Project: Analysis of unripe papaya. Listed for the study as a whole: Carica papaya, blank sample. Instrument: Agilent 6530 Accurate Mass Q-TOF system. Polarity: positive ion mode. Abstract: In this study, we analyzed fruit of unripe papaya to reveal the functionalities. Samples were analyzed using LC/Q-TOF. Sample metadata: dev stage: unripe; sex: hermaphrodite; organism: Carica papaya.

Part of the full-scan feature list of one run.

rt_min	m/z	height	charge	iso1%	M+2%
41.47	413.264	1.4e3	-	-	-
41.47	396.329	1.3e3	-	-	-
41.48	484.383	1.8e3	-	-	-
41.48	427.374	1.6e3	-	-	-
41.48	285.334	1.2e3	-	-	-
41.48	262.113	1.2e3	-	-	-
41.49	450.362	1.2e3	-	-	-
41.50	413.269	1.4e3	-	-	-
41.51	158.965	1.4e3	-	-	-
41.52	340.393	2.7e3	-	-	-
41.52	274.274	1.7e3	-	-	-
41.53	408.309	1.8e3	-	-	-
41.53	748.038	1.8e3	-	-	-
41.53	246.242	1.6e3	-	-	-
41.53	239.130	1.3e3	-	-	-
41.54	218.210	1.8e3	-	-	-
41.55	314.286	1.3e3	-	-	-
41.56	218.212	1.4e3	-	-	-
41.59	338.340	1.9e3	-	-	-
41.61	312.361	2.3e3	-	-	-
41.61	402.357	1.5e3	-	-	-
41.61	314.283	1.7e3	-	-	-
41.62	141.112	1.2e3	-	-	-
41.63	246.241	1.3e3	-	-	-
41.64	413.266	1.2e3	-	-	-
41.66	391.284	1.8e3	-	-	-
41.66	185.102	1.2e3	-	-	-
41.67	215.124	2.6e3	-	-	-
41.68	427.376	1.8e3	-	-	-
41.68	239.129	1.5e3	-	-	-
41.69	285.334	2.3e3	-	-	-
41.69	694.141	2.0e3	-	-	-
41.69	368.424	1.7e3	-	-	-
41.69	408.310	1.7e3	-	-	-
41.71	484.388	1.5e3	-	-	-
41.73	424.281	1.3e3	-	-	-
41.74	285.334	1.6e3	-	-	-
41.74	102.087	1.3e3	-	-	-
41.76	274.273	1.9e3	-	-	-
41.76	484.384	1.4e3	-	-	-
41.76	748.036	1.4e3	-	-	-
41.77	408.309	1.7e3	-	-	-
41.77	158.964	1.3e3	-	-	-
41.79	924.015	2.2e3	-	-	-
41.79	98.061	1.6e3	-	-	-
41.82	528.410	1.8e3	-	-	-
41.83	157.078	1.2e3	-	-	-
41.84	396.331	1.8e3	-	-	-
41.84	484.381	1.7e3	-	-	-
41.84	338.341	1.6e3	-	-	-
41.86	218.210	1.5e3	-	-	-
41.86	215.125	2.0e3	-	-	-
41.87	239.126	1.4e3	-	-	-
41.88	616.465	1.3e3	-	-	-
41.89	694.141	2.2e3	-	-	-
41.90	484.386	1.5e3	-	-	-
41.90	158.964	1.4e3	-	-	-
41.91	391.284	1.4e3	-	-	-
41.91	228.195	1.3e3	-	-	-
41.91	102.084	1.2e3	-	-	-
41.92	396.331	1.3e3	-	-	-
41.93	239.128	1.9e3	-	-	-
41.93	274.273	1.7e3	-	-	-
41.94	124.086	1.3e3	-	-	-
41.94	185.098	2.0e3	-	-	-
41.94	102.089	1.4e3	-	-	-
41.94	230.248	1.3e3	-	-	-
41.95	60.045	2.5e3	-	-	-
41.96	238.180	2.5e3	-	-	-
41.98	475.352	2.4e3	-	-	-
41.98	427.377	1.5e3	-	-	-
41.98	218.212	1.3e3	-	-	-
41.99	144.981	1.2e3	-	-	-
42.00	383.330	1.3e3	-	-	-
42.01	484.383	1.5e3	-	-	-
42.01	274.275	1.3e3	-	-	-
42.02	163.075	1.7e3	-	-	-
42.02	391.283	1.3e3	-	-	-
42.03	102.089	1.3e3	-	-	-
42.04	215.123	1.5e3	-	-	-
42.07	215.126	1.3e3	-	-	-
42.08	138.972	1.6e3	-	-	-
42.10	102.091	1.2e3	-	-	-
42.11	193.142	1.2e3	-	-	-
42.11	924.015	2.4e3	-	-	-
42.12	228.194	1.4e3	-	-	-
42.13	141.943	1.4e3	-	-	-
42.13	238.180	1.7e3	-	-	-
42.13	391.285	1.3e3	-	-	-
42.14	218.210	1.7e3	-	-	-
42.14	141.952	1.2e3	-	-	-
42.15	228.195	1.5e3	-	-	-
42.16	239.128	2.1e3	-	-	-
42.16	354.930	1.2e3	-	-	-
42.18	185.094	2.5e3	-	-	-
42.19	383.331	2.4e3	1	28	-
42.20	239.129	2.0e3	-	-	-
42.20	163.075	2.0e3	-	-	-
42.20	338.341	1.4e3	-	-	-
42.20	193.144	1.3e3	-	-	-
42.20	141.943	1.3e3	-	-	-
42.21	218.210	1.5e3	-	-	-
42.22	408.309	1.4e3	-	-	-
42.23	924.012	2.4e3	-	-	-
42.25	158.081	2.2e3	-	-	-
42.25	694.141	1.7e3	-	-	-
42.25	224.989	1.4e3	-	-	-
42.25	748.037	1.4e3	-	-	-
42.26	183.963	1.9e3	-	-	-
42.27	102.089	1.6e3	-	-	-
42.27	114.091	1.3e3	-	-	-
42.28	185.096	2.6e3	-	-	-
42.30	183.963	2.0e3	-	-	-
42.32	218.211	1.3e3	-	-	-
42.33	185.093	2.3e3	-	-	-
42.34	354.931	1.7e3	-	-	-
42.35	924.014	2.4e3	-	-	-
42.35	408.309	1.3e3	-	-	-
42.35	238.181	1.7e3	-	-	-
42.37	924.021	1.7e3	-	-	-
42.40	185.096	1.9e3	-	-	-
42.41	158.081	1.8e3	-	-	-
42.41	183.961	1.9e3	-	-	-
42.42	313.905	2.3e3	-	-	-
42.44	163.130	1.2e3	-	-	-
42.45	99.926	1.6e3	-	-	-
42.47	185.092	1.9e3	-	-	-
42.47	274.274	1.5e3	-	-	-
42.48	158.965	1.5e3	-	-	-
42.49	748.039	1.3e3	-	-	-
42.50	140.959	1.2e3	-	-	-
42.51	408.307	1.4e3	-	-	-
42.51	239.132	1.6e3	-	-	-
42.52	158.968	1.4e3	-	-	-
42.54	183.966	1.5e3	-	-	-
42.57	238.179	1.6e3	-	-	-
42.57	239.127	1.5e3	-	-	-
42.57	224.990	1.2e3	-	-	-
42.57	748.038	1.3e3	-	-	-
42.58	215.125	1.2e3	-	-	-
42.59	238.182	1.6e3	-	-	-
42.59	218.211	1.2e3	-	-	-
42.60	183.965	1.5e3	-	-	-
42.62	186.980	1.2e3	-	-	-
42.64	694.140	1.4e3	-	-	-
42.66	313.903	1.3e3	-	-	-
42.67	408.307	1.3e3	-	-	-
42.68	140.959	2.0e3	-	-	-
42.69	140.989	1.6e3	-	-	-
42.69	239.128	1.5e3	-	-	-
42.69	185.095	1.8e3	-	-	-
42.71	274.273	1.5e3	-	-	-
42.74	239.128	1.4e3	-	-	-
42.74	158.968	2.3e3	-	-	-
42.74	185.091	1.6e3	-	-	-
42.74	130.158	1.3e3	-	-	-
42.76	178.990	1.6e3	-	-	-
42.79	185.096	1.4e3	-	-	-
42.80	924.014	2.1e3	-	-	-
42.81	127.962	1.3e3	-	-	-
42.81	121.968	1.3e3	-	-	-
42.81	153.960	1.2e3	-	-	-
42.82	201.992	1.2e3	-	-	-
42.84	133.930	1.3e3	-	-	-
42.84	87.935	2.3e3	-	-	-
42.86	201.994	1.6e3	-	-	-
42.87	146.976	1.2e3	-	-	-
42.88	102.955	1.5e3	-	-	-
42.88	408.307	1.5e3	-	-	-
42.89	201.998	1.8e3	-	-	-
42.89	185.091	1.7e3	-	-	-
42.89	274.272	1.2e3	-	-	-
42.89	110.008	1.5e3	-	-	-
42.90	185.987	1.2e3	-	-	-
42.91	238.178	1.3e3	-	-	-
42.91	142.992	1.9e3	-	-	-
42.91	70.992	2.8e3	-	-	-
42.91	291.889	1.3e3	-	-	-
42.91	96.971	1.3e3	-	-	-
42.91	153.960	1.3e3	-	-	-
42.92	133.930	1.5e3	-	-	-
42.92	125.967	2.4e3	-	-	-
42.93	84.946	1.5e3	-	-	-
42.94	127.020	1.5e3	-	-	-
42.94	128.961	3.0e3	-	-	-
42.95	130.159	1.4e3	-	-	-
42.95	130.954	1.2e3	-	-	-
42.96	111.944	2.2e3	-	-	-
42.97	144.981	2.3e3	-	-	-
42.97	125.970	2.3e3	-	-	-
42.97	291.888	1.2e3	-	-	-
42.98	102.958	1.2e3	-	-	-
43.00	84.949	1.4e3	-	-	-
43.00	924.015	2.3e3	-	-	-
43.00	115.957	1.4e3	-	-	-
43.00	102.956	1.3e3	-	-	-
43.00	127.961	1.2e3	-	-	-
43.01	694.140	1.3e3	-	-	-
43.01	90.507	1.3e3	-	-	-
43.01	144.980	2.8e3	-	-	-
43.01	84.952	1.2e3	-	-	-
43.02	83.938	1.7e3	-	-	-
43.02	142.994	2.0e3	-	-	-
43.04	239.129	1.5e3	-	-	-
43.06	153.961	1.1e3	-	-	-
43.07	59.058	1.5e3	-	-	-
43.08	181.986	1.5e3	-	-	-
43.10	96.970	1.6e3	-	-	-
43.10	125.970	2.1e3	-	-	-
43.10	178.989	1.5e3	-	-	-
43.11	121.967	2.1e3	-	-	-
43.11	181.984	1.2e3	-	-	-
43.11	115.952	1.4e3	-	-	-
43.12	137.964	2.4e3	-	-	-
43.12	99.930	2.2e3	-	-	-
43.13	201.998	1.2e3	-	-	-
43.14	80.941	2.6e3	-	-	-
43.14	157.977	1.7e3	-	-	-
43.14	142.985	1.6e3	-	-	-
43.14	84.951	1.2e3	-	-	-
43.15	154.967	3.0e3	-	-	-
43.17	163.132	1.2e3	-	-	-
43.18	146.979	1.4e3	-	-	-
43.19	128.957	1.9e3	-	-	-
43.21	142.986	1.4e3	-	-	-
43.22	694.140	1.4e3	-	-	-
43.23	59.058	1.3e3	-	-	-
43.25	99.928	2.4e3	-	-	-
43.25	261.110	1.2e3	-	-	-
43.27	113.958	2.6e3	-	-	-
43.27	98.012	1.4e3	-	-	-
43.27	157.976	1.4e3	-	-	-
43.28	121.139	2.6e3	-	-	-
43.30	96.969	1.3e3	-	-	-
43.31	125.975	1.3e3	-	-	-
43.31	185.094	1.2e3	-	-	-
43.35	99.929	2.7e3	-	-	-
43.35	139.980	2.6e3	-	-	-
43.35	125.973	1.4e3	-	-	-
43.36	114.983	1.2e3	-	-	-
43.38	99.932	1.9e3	-	-	-
43.38	146.981	1.3e3	-	-	-
43.41	125.969	1.9e3	-	-	-
43.42	139.980	2.0e3	-	-	-
43.42	98.013	1.5e3	-	-	-
43.43	287.889	1.5e3	-	-	-
43.44	145.957	1.8e3	-	-	-
43.44	246.862	1.7e3	-	-	-
43.45	128.955	1.8e3	-	-	-
43.45	142.963	1.8e3	-	-	-
43.45	142.992	1.2e3	-	-	-
43.46	125.968	1.4e3	-	-	-
43.46	239.129	1.3e3	-	-	-
43.49	139.978	2.0e3	-	-	-
43.49	157.976	1.5e3	-	-	-
43.49	163.131	1.2e3	-	-	-
43.50	105.954	2.1e3	-	-	-
43.50	223.990	1.6e3	-	-	-
43.50	186.980	1.2e3	-	-	-
43.52	138.974	1.5e3	-	-	-
43.55	99.928	2.0e3	-	-	-
43.55	287.888	1.8e3	-	-	-
43.55	145.956	1.2e3	-	-	-
43.55	114.980	1.6e3	-	-	-
43.55	694.141	1.3e3	-	-	-
43.56	100.955	1.8e3	-	-	-
43.56	142.961	1.7e3	-	-	-
43.56	142.053	1.2e3	-	-	-
43.58	100.954	2.0e3	-	-	-
43.58	186.978	1.3e3	-	-	-
43.60	199.999	2.0e3	-	-	-
43.60	172.961	1.1e3	-	-	-
43.61	924.015	2.5e3	-	-	-
43.61	59.055	1.1e3	-	-	-
43.62	100.932	1.2e3	-	-	-
43.62	138.976	1.7e3	-	-	-
43.62	99.927	2.2e3	-	-	-
43.62	133.928	1.2e3	-	-	-
43.62	125.969	1.2e3	-	-	-
43.63	98.012	1.9e3	-	-	-
43.64	146.980	1.5e3	-	-	-
43.66	142.962	1.9e3	-	-	-
43.66	125.966	1.3e3	-	-	-
43.66	246.862	1.9e3	-	-	-
43.66	128.957	1.6e3	-	-	-
43.66	123.966	1.4e3	-	-	-
43.66	59.058	1.2e3	-	-	-
43.69	223.988	1.3e3	-	-	-
43.70	100.956	1.7e3	-	-	-
43.70	246.864	1.6e3	-	-	-
43.70	125.969	1.4e3	-	-	-
43.71	139.971	1.8e3	-	-	-
43.71	100.932	1.5e3	-	-	-
43.72	142.962	2.2e3	-	-	-
43.73	287.888	2.4e3	-	-	-
43.75	199.999	2.1e3	-	-	-
43.76	125.965	1.7e3	-	-	-
43.76	172.967	1.2e3	-	-	-
43.76	100.950	1.7e3	-	-	-
43.77	223.986	1.3e3	-	-	-
43.78	120.969	1.2e3	-	-	-
43.79	128.954	1.8e3	-	-	-
43.79	163.133	1.2e3	-	-	-
43.79	223.988	1.6e3	-	-	-
43.79	142.965	1.6e3	-	-	-
43.80	123.967	1.4e3	-	-	-
43.81	100.931	1.3e3	-	-	-
43.86	172.959	1.7e3	-	-	-
43.86	100.953	1.7e3	-	-	-
43.86	114.984	1.6e3	-	-	-
43.86	142.965	1.5e3	-	-	-
43.86	287.889	1.5e3	-	-	-
43.87	131.930	2.3e3	-	-	-
43.87	175.976	1.2e3	-	-	-
43.89	138.974	1.3e3	-	-	-
43.89	172.963	1.2e3	-	-	-
43.89	142.962	1.6e3	-	-	-
43.90	139.970	1.6e3	-	-	-
43.92	142.966	1.4e3	-	-	-
43.92	114.981	1.4e3	-	-	-
43.94	128.952	1.6e3	-	-	-
43.94	287.889	1.5e3	-	-	-
43.94	98.013	1.3e3	-	-	-
43.94	100.953	1.4e3	-	-	-
43.95	131.930	2.3e3	-	-	-
43.95	96.962	1.3e3	-	-	-
43.96	694.140	1.5e3	-	-	-
43.97	158.001	1.3e3	-	-	-
43.98	143.960	1.8e3	-	-	-
43.99	99.929	1.7e3	-	-	-
44.01	924.008	2.0e3	-	-	-
44.03	142.964	1.9e3	-	-	-
44.03	694.140	1.1e3	-	-	-
44.05	184.984	1.5e3	-	-	-
44.06	128.956	1.3e3	-	-	-
44.08	143.960	2.0e3	-	-	-
44.08	146.980	1.5e3	-	-	-
44.10	112.958	1.3e3	-	-	-
44.11	178.990	1.6e3	-	-	-
44.11	97.933	1.3e3	-	-	-
44.11	175.976	1.3e3	-	-	-
44.11	139.971	1.5e3	-	-	-
44.11	139.967	1.5e3	-	-	-
44.13	287.891	1.3e3	-	-	-
44.13	137.964	2.4e3	-	-	-
44.13	146.980	1.3e3	-	-	-
44.15	123.966	1.3e3	-	-	-
44.15	101.072	2.0e3	-	-	-
44.16	126.965	2.0e3	-	-	-
44.16	199.999	1.8e3	-	-	-
44.17	97.933	1.2e3	-	-	-
44.17	100.955	1.3e3	-	-	-
44.18	114.982	1.6e3	-	-	-
44.18	287.888	1.6e3	-	-	-
44.18	100.932	1.3e3	-	-	-
44.20	924.015	2.5e3	-	-	-
44.20	139.970	1.6e3	-	-	-
44.21	121.139	2.5e3	-	-	-
44.21	158.000	1.9e3	-	-	-
44.23	97.933	1.3e3	-	-	-
44.23	172.961	1.5e3	-	-	-
44.24	98.012	1.9e3	-	-	-
44.24	100.930	1.3e3	-	-	-
44.25	142.964	1.9e3	-	-	-
44.29	100.953	1.2e3	-	-	-
44.30	157.997	1.9e3	-	-	-
44.30	128.953	1.9e3	-	-	-
44.30	142.967	1.3e3	-	-	-
44.32	112.957	1.5e3	-	-	-
44.34	138.970	1.3e3	-	-	-
44.35	172.961	1.4e3	-	-	-
44.35	105.952	1.4e3	-	-	-
44.35	100.931	1.3e3	-	-	-
44.37	105.954	1.7e3	-	-	-
44.38	114.979	1.6e3	-	-	-
44.38	114.983	1.3e3	-	-	-
44.41	138.973	1.5e3	-	-	-
44.41	123.966	1.3e3	-	-	-
44.44	146.979	1.3e3	-	-	-
44.46	142.964	1.5e3	-	-	-
44.47	97.934	1.2e3	-	-	-
44.49	287.890	1.4e3	-	-	-
44.49	100.931	1.4e3	-	-	-
44.49	100.955	1.1e3	-	-	-
44.50	114.982	1.5e3	-	-	-
44.52	128.953	2.0e3	-	-	-
44.52	108.961	1.2e3	-	-	-
44.52	131.930	2.0e3	-	-	-
44.52	101.074	1.6e3	-	-	-
44.52	139.967	1.6e3	-	-	-
44.53	123.966	1.4e3	-	-	-
44.53	138.969	1.2e3	-	-	-
44.55	98.012	1.8e3	-	-	-
44.55	99.968	1.4e3	-	-	-
44.55	184.984	1.1e3	-	-	-
44.56	154.967	2.0e3	-	-	-
44.56	178.990	1.8e3	-	-	-
44.56	246.862	1.3e3	-	-	-
44.56	154.970	1.6e3	-	-	-
44.58	139.970	1.2e3	-	-	-
